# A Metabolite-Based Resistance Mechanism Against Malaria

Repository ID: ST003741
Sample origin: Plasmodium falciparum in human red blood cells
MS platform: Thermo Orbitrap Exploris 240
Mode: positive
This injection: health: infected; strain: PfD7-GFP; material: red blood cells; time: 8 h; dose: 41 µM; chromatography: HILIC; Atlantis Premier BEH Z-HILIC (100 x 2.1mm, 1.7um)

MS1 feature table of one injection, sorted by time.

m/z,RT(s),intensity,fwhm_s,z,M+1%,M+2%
888.115,848,1.6e5,7,-,-,-
796.368,848,1.5e5,16,-,-,-
892.411,848,1.3e5,5,-,-,-
846.998,848,9.6e4,6,-,-,-
779.700,848,8.7e4,16,-,-,-
799.685,848,8.4e4,17,-,-,-
813.214,848,8.3e4,6,-,-,-
799.998,848,8.3e4,20,-,-,-
885.522,848,7.7e4,15,1,75,-
796.579,848,7.3e4,7,-,-,-
204.086,848,6.6e4,12,-,-,-
837.497,848,6.4e4,4,3,141,-
755.049,848,6.2e4,9,-,-,-
608.088,849,5.0e5,9,1,21,-
896.409,849,1.5e5,8,-,-,-
842.665,849,1.5e5,14,-,-,-
630.070,849,1.2e5,9,-,-,-
793.945,849,1.1e5,9,-,-,-
721.002,849,1.1e5,9,-,-,-
721.096,849,1.0e5,14,-,-,-
843.276,849,9.3e4,10,1,74,-
802.262,849,9.1e4,6,-,-,-
850.225,849,8.7e4,37,3,87,-
844.886,849,8.6e4,11,-,-,-
625.114,849,8.0e4,6,-,-,-
844.216,849,7.8e4,6,2,94,-
848.163,849,5.5e4,10,-,-,-
889.586,850,1.3e5,6,-,-,-
893.995,850,1.1e5,6,-,-,-
758.300,850,9.3e4,11,-,-,-
885.578,850,8.4e4,13,-,-,-
888.819,850,8.3e4,11,-,-,-
846.664,851,2.3e5,17,-,-,-
796.525,851,1.0e5,18,-,-,-
882.465,851,9.6e4,5,-,-,-
887.939,851,9.5e4,9,-,-,-
838.274,851,9.3e4,8,-,-,-
799.842,851,9.0e4,12,-,-,-
251.185,851,8.2e4,194,-,-,-
779.335,851,7.7e4,10,-,-,-
843.555,852,2.8e5,5,-,-,-
319.161,852,2.8e5,7,-,-,-
846.776,852,1.6e5,11,-,-,-
797.895,852,1.2e5,27,-,-,-
841.890,852,1.2e5,11,-,-,-
798.369,852,1.2e5,18,-,-,-
844.165,852,1.1e5,30,-,-,-
841.998,852,1.0e5,15,-,-,-
892.292,852,9.9e4,21,-,-,-
802.473,852,8.2e4,8,-,-,-
291.129,852,8.1e4,5,-,-,-
798.948,852,7.9e4,14,-,-,-
857.769,852,5.9e4,15,-,-,-
888.998,852,5.7e4,9,-,-,-
844.774,853,1.5e5,6,-,-,-
842.055,853,1.1e5,24,-,-,-
839.497,853,9.9e4,19,-,-,-
802.524,853,9.8e4,8,-,-,-
462.194,853,8.0e4,6,-,-,-
858.338,853,7.6e4,6,-,-,-
795.157,853,6.1e4,9,-,-,-
891.645,854,1.3e5,21,-,-,-
723.240,854,1.3e5,5,-,-,-
798.527,854,9.5e4,28,-,-,-
842.943,854,8.0e4,18,-,-,-
894.230,854,7.4e4,6,-,-,-
757.702,854,6.7e4,15,-,-,-
844.330,855,1.2e5,5,-,-,-
794.684,855,1.1e5,7,-,-,-
885.631,855,9.9e4,21,-,-,-
888.352,855,8.7e4,13,-,-,-
805.527,855,7.9e4,7,-,-,-
837.054,855,7.7e4,8,-,-,-
800.104,855,7.4e4,9,-,-,-
888.761,855,5.9e4,5,-,-,-
759.151,856,1.6e5,5,-,-,-
798.052,856,1.3e5,6,-,-,-
847.111,856,6.9e4,4,-,-,-
893.470,856,1.2e5,9,-,-,-
798.579,856,1.0e5,8,-,-,-
846.609,856,9.0e4,21,3,149,-
855.835,856,8.7e4,14,-,-,-
887.174,856,7.4e4,14,-,-,-
888.526,856,7.3e4,5,-,-,-
441.110,857,1.4e5,7,-,-,-
844.662,857,9.6e4,6,-,-,-
888.468,857,9.6e4,13,-,-,-
794.260,857,7.8e4,8,-,-,-
893.764,857,6.3e4,9,-,-,-
896.705,858,2.0e5,6,-,-,-
796.051,858,1.5e5,11,-,-,-
721.097,858,1.5e5,17,-,-,-
797.685,858,1.3e5,16,-,-,-
842.832,858,1.2e5,8,-,-,-
844.219,858,1.1e5,22,-,-,-
857.670,858,8.7e4,8,-,-,-
850.056,858,5.9e4,7,3,231,-
843.835,859,2.5e5,6,-,-,-
888.173,859,1.4e5,13,-,-,-
885.409,859,1.3e5,7,-,-,-
844.001,859,1.3e5,6,-,-,-
794.052,859,1.1e5,10,-,-,-
894.172,859,1.1e5,14,-,-,-
758.152,859,8.1e4,6,-,-,-
886.290,859,6.0e4,6,-,-,-
896.350,860,1.3e5,18,-,-,-
892.998,861,1.5e5,7,-,-,-
891.764,861,1.3e5,5,1,83,-
794.578,861,1.2e5,5,-,-,-
800.208,861,1.1e5,19,-,-,-
887.881,861,8.7e4,9,-,-,-
799.945,861,8.5e4,7,-,-,-
893.582,861,7.6e4,6,-,-,-
841.888,862,1.6e5,12,-,-,-
756.501,862,1.2e5,17,-,-,-
802.261,862,8.6e4,6,-,-,-
798.368,863,1.8e5,7,-,-,-
802.367,863,1.4e5,8,-,-,-
261.037,863,1.4e5,20,-,-,-
839.498,863,1.3e5,10,-,-,-
846.554,863,1.2e5,11,-,-,-
894.114,863,1.2e5,19,-,-,-
887.939,863,1.1e5,32,-,-,-
887.468,863,1.1e5,25,-,-,-
850.219,863,8.2e4,9,-,-,-
796.526,863,7.9e4,12,-,-,-
844.832,864,1.7e5,10,1,43,-
837.942,864,1.4e5,14,-,-,-
891.527,864,1.1e5,21,-,-,-
800.367,864,9.0e4,11,-,-,-
795.787,864,6.7e4,6,-,-,-
217.104,864,6.4e4,15,-,-,-
759.302,865,2.4e5,6,-,-,-
837.219,865,2.2e5,6,-,-,-
888.115,865,1.8e5,8,-,-,-
797.896,865,1.7e5,8,-,-,-
723.287,865,1.2e5,16,-,-,-
723.240,865,1.2e5,11,-,-,-
278.063,865,8.1e4,20,-,-,-
838.555,865,7.9e4,11,-,-,-
718.011,865,6.9e4,5,-,-,-
309.227,865,5.5e4,152,-,-,-
721.192,866,2.9e5,13,-,-,-
687.081,866,2.5e5,9,1,24,-
843.890,866,2.2e5,7,-,-,-
889.586,866,2.0e5,15,-,-,-
846.886,866,1.3e5,7,-,-,-
839.223,866,1.2e5,19,-,-,-
892.820,866,1.0e5,24,1,69,-
888.527,866,9.4e4,7,-,-,-
721.478,867,2.4e5,9,-,-,-
797.999,867,2.0e5,5,-,-,-
794.630,867,1.4e5,9,-,-,-
793.102,867,7.9e4,6,-,-,-
888.700,867,5.7e4,7,-,-,-
759.502,868,2.5e5,14,-,-,-
841.944,868,1.6e5,14,-,-,-
234.144,868,1.5e5,6,-,-,-
805.740,868,1.4e5,8,-,-,-
892.879,868,1.4e5,18,-,-,-
798.422,868,1.3e5,10,-,-,-
844.055,868,1.2e5,17,-,-,-
896.763,868,1.1e5,30,-,-,-
892.411,868,1.1e5,28,-,-,-
798.841,868,9.1e4,7,-,-,-
243.026,868,6.9e4,27,-,-,-
885.465,868,1.6e5,24,-,-,-
896.291,868,1.5e5,8,-,-,-
839.054,868,1.4e5,20,-,-,-
805.582,868,1.3e5,21,-,-,-
794.524,868,1.2e5,42,-,-,-
225.016,868,1.2e5,19,-,-,-
756.450,868,1.2e5,10,-,-,-
838.442,868,1.1e5,7,2,163,-
846.941,868,1.1e5,6,-,-,-
839.331,868,1.1e5,35,3,145,-
837.830,868,9.8e4,6,-,-,-
844.944,868,8.3e4,17,-,-,-
723.431,868,7.4e4,9,-,-,-
798.316,869,1.7e5,12,-,-,-
896.644,869,1.4e5,19,-,-,-
802.157,869,1.3e5,10,-,-,-
798.053,869,1.2e5,7,-,-,-
887.820,869,1.1e5,17,-,-,-
795.471,869,1.1e5,6,-,-,-
837.107,869,9.0e4,16,-,-,-
896.469,870,1.8e5,6,-,-,-
889.058,870,1.2e5,18,-,-,-
758.150,870,9.2e4,10,-,-,-
805.688,870,9.1e4,11,-,-,-
897.057,870,8.4e4,5,-,-,-
887.524,870,7.8e4,6,-,-,-
795.418,871,1.3e5,16,-,-,-
896.702,871,1.3e5,10,-,-,-
283.018,871,1.0e5,25,-,-,-
758.802,871,1.0e5,10,-,-,-
848.831,871,8.7e4,15,-,-,-
758.401,871,6.5e4,4,-,-,-
797.423,872,5.0e5,11,-,-,-
842.777,872,2.1e5,13,-,-,-
838.108,872,1.8e5,17,-,-,-
723.336,872,1.4e5,18,-,-,-
886.232,872,1.1e5,5,-,-,-
858.170,872,1.0e5,6,-,-,-
888.821,872,8.8e4,27,-,-,-
80.049,872,5.9e4,9,-,-,-
838.387,873,1.6e5,13,-,-,-
590.814,873,1.5e5,16,2,79,-
837.330,873,1.0e5,24,-,-,-
331.147,873,8.3e4,7,-,-,-
896.586,874,2.1e5,5,-,-,-
888.466,874,1.3e5,5,-,-,-
892.352,874,1.2e5,7,-,-,-
889.526,874,1.1e5,9,-,-,-
794.367,874,8.8e4,6,-,-,-
799.788,874,8.6e4,6,-,-,-
758.550,874,7.9e4,25,-,-,-
889.999,875,2.2e5,16,-,-,-
842.944,875,1.2e5,15,-,-,-
896.821,875,1.0e5,12,-,-,-
144.065,875,8.3e4,331,-,-,-
850.448,876,2.7e5,6,-,-,-
798.579,876,2.2e5,8,-,-,-
799.686,876,2.1e5,12,-,-,-
846.721,876,1.8e5,14,-,-,-
843.220,876,1.4e5,29,-,-,-
90.110,876,1.1e5,6,-,-,-
850.225,876,1.1e5,15,-,-,-
839.388,876,9.9e4,19,-,-,-
836.270,876,8.4e4,10,-,-,-
755.249,876,8.2e4,11,-,-,-
98.968,876,5.7e4,10,-,-,-
796.315,877,2.7e5,24,-,-,-
838.887,877,2.6e5,10,-,-,-
844.331,877,1.6e5,6,-,-,-
839.109,877,1.6e5,14,-,-,-
839.164,877,1.5e5,18,-,-,-
847.053,877,9.6e4,20,-,-,-
793.156,877,9.5e4,6,-,-,-
843.890,878,3.4e5,9,2,81,-
890.116,878,1.7e5,28,-,-,-
893.937,878,1.3e5,20,-,-,-
800.261,878,1.3e5,32,-,-,-
840.777,878,1.2e5,12,-,-,-
844.109,878,1.2e5,22,-,-,-
890.293,878,1.1e5,27,-,-,-
892.468,878,1.1e5,16,-,-,-
840.444,879,4.5e5,9,-,-,-
840.109,879,1.8e5,17,-,-,-
891.587,879,1.6e5,7,-,-,-
839.221,879,1.6e5,27,-,-,-
857.168,879,1.5e5,9,-,-,-
887.880,879,1.3e5,8,-,-,-
794.102,879,1.3e5,12,-,-,-
886.525,879,1.1e5,6,-,-,-
802.420,879,1.1e5,22,-,-,-
885.742,879,9.8e4,26,-,-,-
896.940,879,8.8e4,18,-,-,-
93.501,879,6.8e4,16,-,-,-
234.181,879,1.6e5,7,-,-,-
887.349,879,1.2e5,27,-,-,-
843.111,879,1.1e5,9,-,-,-
759.701,879,1.1e5,6,-,-,-
802.368,879,8.2e4,7,-,-,-
837.613,879,7.6e4,9,-,-,-
890.057,880,2.4e5,10,-,-,-
842.888,880,1.9e5,20,-,-,-
794.998,880,1.5e5,18,-,-,-
723.383,880,1.3e5,26,-,-,-
896.763,880,1.0e5,12,-,-,-
894.467,881,1.5e5,17,-,-,-
759.802,881,9.4e4,6,-,-,-
794.579,881,8.9e4,4,-,-,-
848.108,881,7.8e4,8,-,-,-
723.287,882,1.1e5,9,-,-,-
836.161,882,9.4e4,6,-,-,-
887.523,882,8.2e4,8,-,-,-
796.737,883,2.1e5,8,-,-,-
759.150,883,1.7e5,16,-,-,-
796.527,883,1.2e5,9,-,-,-
798.737,883,1.1e5,6,-,-,-
755.150,883,8.1e4,6,-,-,-
844.775,884,2.1e5,4,-,-,-
843.000,884,1.6e5,9,-,-,-
759.752,884,1.5e5,13,-,-,-
894.290,884,1.3e5,19,-,-,-
882.520,884,1.2e5,6,-,-,-
756.349,884,1.1e5,19,-,-,-
802.261,884,9.6e4,8,-,-,-
885.909,884,9.2e4,9,-,-,-
844.941,884,6.8e4,6,-,-,-
798.421,885,1.9e5,17,-,-,-
846.942,885,1.6e5,17,-,-,-
886.057,885,1.4e5,8,-,-,-
894.349,885,1.3e5,8,-,-,-
887.291,885,1.2e5,28,-,-,-
755.050,885,1.2e5,6,-,-,-
846.552,885,1.1e5,16,-,-,-
882.352,885,1.1e5,8,-,-,-
721.526,885,1.0e5,13,-,-,-
800.313,885,9.0e4,7,-,-,-
885.349,885,6.3e4,11,-,-,-
802.209,886,1.6e5,5,-,-,-
800.155,886,1.6e5,11,-,-,-
800.208,886,1.6e5,8,-,-,-
796.473,886,1.5e5,9,-,-,-
887.233,886,1.1e5,14,-,-,-
894.584,886,1.1e5,6,-,-,-
888.762,886,1.0e5,15,-,-,-
800.472,886,1.0e5,24,-,-,-
836.126,886,7.6e4,6,-,-,-
842.055,887,2.0e5,17,-,-,-
802.366,887,1.7e5,9,-,-,-
794.893,887,1.6e5,10,-,-,-
896.705,887,1.5e5,8,-,-,-
794.735,887,1.5e5,18,-,-,-
894.231,887,1.4e5,22,-,-,-
794.156,887,1.4e5,17,-,-,-
893.761,887,1.3e5,7,-,-,-
887.584,887,1.3e5,8,-,-,-
756.500,887,1.2e5,6,-,-,-
886.290,887,9.9e4,6,-,-,-
453.084,887,9.8e4,5,-,-,-
250.177,887,7.2e4,33,-,-,-
449.076,888,2.8e5,7,-,-,-
839.777,888,1.5e5,27,-,-,-
796.684,888,1.5e5,22,-,-,-
846.608,888,1.3e5,15,-,-,-
888.588,888,1.2e5,6,-,-,-
837.552,888,1.1e5,8,3,152,-
562.303,888,8.0e4,9,-,-,-
98.968,888,6.3e4,7,-,-,-
840.666,889,3.3e5,6,-,-,-
798.157,889,2.9e5,4,-,-,-
839.719,889,2.1e5,8,-,-,-
885.521,889,1.9e5,6,-,-,-
891.645,889,1.8e5,12,-,-,-
798.473,889,1.8e5,21,-,-,-
799.840,889,1.7e5,11,-,-,-
891.706,889,1.6e5,21,-,-,-
799.686,889,1.6e5,8,-,-,-
755.100,889,1.5e5,5,-,-,-
882.577,889,1.3e5,9,-,-,-
755.198,889,9.4e4,8,-,-,-
758.350,889,8.2e4,9,-,-,-
756.700,889,7.7e4,11,-,-,-
888.351,890,1.7e5,13,-,-,-
890.057,890,1.7e5,12,-,-,-
892.350,890,1.6e5,12,-,-,-
794.262,890,1.5e5,10,-,-,-
688.456,890,1.5e5,7,-,-,-
805.740,890,1.3e5,10,-,-,-
858.170,890,1.3e5,12,-,-,-
805.529,890,1.2e5,29,-,-,-
893.937,890,1.0e5,11,-,-,-
889.177,890,9.1e4,7,-,-,-
837.165,890,9.0e4,4,-,-,-
897.761,890,8.7e4,7,-,-,-
839.108,891,1.6e5,13,-,-,-
892.820,891,1.3e5,16,-,-,-
837.275,891,1.2e5,15,-,-,-
793.893,891,1.2e5,12,-,-,-
793.366,891,1.0e5,9,-,-,-
721.048,891,1.0e5,7,-,-,-
837.053,891,8.9e4,20,-,-,-
886.586,891,8.1e4,7,-,-,-
723.478,891,8.0e4,8,-,-,-
802.629,891,7.4e4,9,-,-,-
721.573,891,1.7e5,6,-,-,-
758.100,891,1.6e5,15,-,-,-
813.267,891,1.3e5,7,-,-,-
837.830,891,1.1e5,15,3,189,-
891.411,892,1.5e5,12,-,-,-
759.702,892,1.4e5,9,-,-,-
805.635,892,1.4e5,13,-,-,-
885.742,892,1.2e5,15,-,-,-
885.687,892,1.2e5,14,-,-,-
796.579,892,1.0e5,11,-,-,-
796.526,892,9.4e4,12,-,-,-
800.630,892,8.7e4,9,-,-,-
850.671,892,7.8e4,4,-,-,-
88.550,892,7.0e4,11,-,-,-
855.776,892,6.4e4,5,-,-,-
892.997,893,2.1e5,25,-,-,-
886.526,893,1.4e5,12,-,-,-
896.408,893,1.3e5,22,-,-,-
843.109,893,1.3e5,19,-,-,-
888.941,893,1.2e5,10,-,-,-
887.174,893,9.9e4,11,-,-,-
845.110,893,9.7e4,7,-,-,-
688.639,893,9.5e4,9,-,-,-
887.057,893,6.7e4,6,-,-,-
796.368,894,3.3e5,4,-,-,-
891.527,894,1.9e5,22,-,-,-
798.841,894,1.4e5,9,-,-,-
424.101,894,8.2e4,9,-,-,-
389.131,894,6.8e4,9,-,-,-
798.999,895,2.5e5,13,-,-,-
850.225,895,2.1e5,26,-,-,-
887.878,895,1.3e5,6,-,-,-
